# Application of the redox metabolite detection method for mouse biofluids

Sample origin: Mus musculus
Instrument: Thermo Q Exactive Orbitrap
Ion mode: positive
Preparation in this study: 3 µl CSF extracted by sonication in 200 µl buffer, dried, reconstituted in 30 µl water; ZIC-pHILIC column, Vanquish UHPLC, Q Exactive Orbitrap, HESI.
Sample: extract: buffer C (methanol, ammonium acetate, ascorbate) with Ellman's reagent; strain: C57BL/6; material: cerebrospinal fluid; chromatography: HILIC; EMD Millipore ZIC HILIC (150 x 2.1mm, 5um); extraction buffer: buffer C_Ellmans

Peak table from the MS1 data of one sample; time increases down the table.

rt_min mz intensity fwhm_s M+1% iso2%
2.77 138.091 5.6e4 20 - -
2.77 470.068 5.3e4 6 - -
2.77 452.394 4.9e4 84 - -
2.77 327.077 4.9e4 125 - -
2.77 238.094 4.7e4 9 - -
2.77 270.315 4.5e4 86 - -
2.77 384.253 3.4e4 43 - -
2.77 280.175 3.3e4 32 - -
2.77 252.159 3.3e4 36 - -
2.77 177.054 3.3e4 51 - -
2.77 366.075 3.1e4 15 - -
2.77 139.075 3.1e4 27 - -
2.77 140.034 2.8e4 12 - -
2.77 337.143 2.7e4 28 - -
2.77 212.012 2.7e4 12 - -
2.77 866.811 2.2e4 17 - -
2.80 241.154 4.7e4 115 - -
2.80 601.522 4.6e4 66 - -
2.80 712.643 4.3e4 79 - -
2.80 682.596 3.6e4 43 - -
2.80 202.144 3.5e4 27 - -
2.80 510.311 3.2e4 26 - -
2.80 685.202 3.1e4 21 - -
2.80 410.186 2.7e4 17 - -
2.85 530.905 4.2e4 24 - -
2.85 892.828 3.0e4 12 - -
2.85 287.221 3.0e4 9 - -
2.87 196.154 9.6e4 12 - -
2.87 284.934 9.2e4 33 - -
2.87 116.016 6.0e4 15 - -
2.87 760.901 5.5e4 23 - -
2.87 170.045 5.0e4 18 - -
2.87 355.981 4.3e4 22 - -
2.87 515.934 4.0e4 23 - -
2.87 299.079 3.9e4 14 - -
2.87 890.814 3.8e4 25 - -
2.87 346.310 3.4e4 25 - -
2.87 140.118 3.3e4 60 - -
2.90 165.048 6.1e4 12 - -
2.90 344.996 4.9e4 39 - -
2.90 190.144 4.4e4 10 - -
2.90 242.284 4.0e4 45 - -
2.90 133.086 3.9e4 32 - -
2.90 214.253 3.9e4 91 - -
2.90 621.438 3.8e4 82 - -
2.90 863.786 3.3e4 33 - -
2.90 160.181 2.9e4 24 - -
2.90 185.201 2.9e4 20 - -
2.92 314.180 4.1e4 25 - -
2.92 156.102 3.6e4 36 - -
2.92 162.099 3.3e4 13 - -
2.92 115.123 3.1e4 12 - -
2.92 907.848 2.9e4 28 - -
2.92 629.553 2.9e4 25 - -
2.92 792.705 2.8e4 27 - -
2.92 122.060 2.8e4 43 - -
2.92 445.332 2.8e4 10 - -
2.92 319.284 2.7e4 10 - -
2.92 188.055 2.6e4 6 - -
2.95 929.833 4.3e4 28 - -
2.95 289.273 3.5e4 105 - -
2.95 459.415 2.3e4 24 - -
2.97 880.826 3.0e4 28 - -
2.97 118.065 2.4e4 13 - -
2.97 853.800 2.3e4 24 - -
2.97 122.096 2.3e4 13 - -
3.00 151.012 3.2e4 16 - -
3.00 152.071 3.0e4 12 - -
3.00 230.175 2.7e4 10 - -
3.00 131.118 2.4e4 9 - -
3.02 358.979 8.1e4 30 - -
3.02 417.039 7.1e4 21 - -
3.02 233.914 6.4e4 10 - -
3.02 111.055 4.1e4 22 - -
3.02 118.086 4.0e4 80 - -
3.02 334.337 3.9e4 94 - -
3.02 432.237 3.7e4 43 - -
3.02 358.201 3.4e4 22 - -
3.02 334.222 3.3e4 28 - -
3.02 825.770 3.1e4 19 - -
3.02 118.068 2.5e4 9 - -
3.05 137.071 1.0e5 18 - -
3.05 149.013 8.5e4 18 - -
3.05 408.272 6.4e4 162 - -
3.05 471.104 6.1e4 49 - -
3.05 235.913 5.3e4 13 - -
3.05 360.977 4.6e4 30 - -
3.05 295.201 4.3e4 34 - -
3.05 865.801 3.5e4 25 - -
3.05 288.253 2.6e4 10 - -
3.05 750.856 2.3e4 10 - -
3.05 128.953 2.2e4 9 - -
3.07 103.955 5.1e4 24 - -
3.07 291.252 3.6e4 39 - -
3.07 121.966 3.3e4 13 - -
3.07 231.123 2.3e4 10 - -
3.10 102.055 7.7e4 13 - -
3.10 172.141 2.8e4 25 - -
3.10 797.740 2.8e4 28 - -
3.10 517.389 2.4e4 15 - -
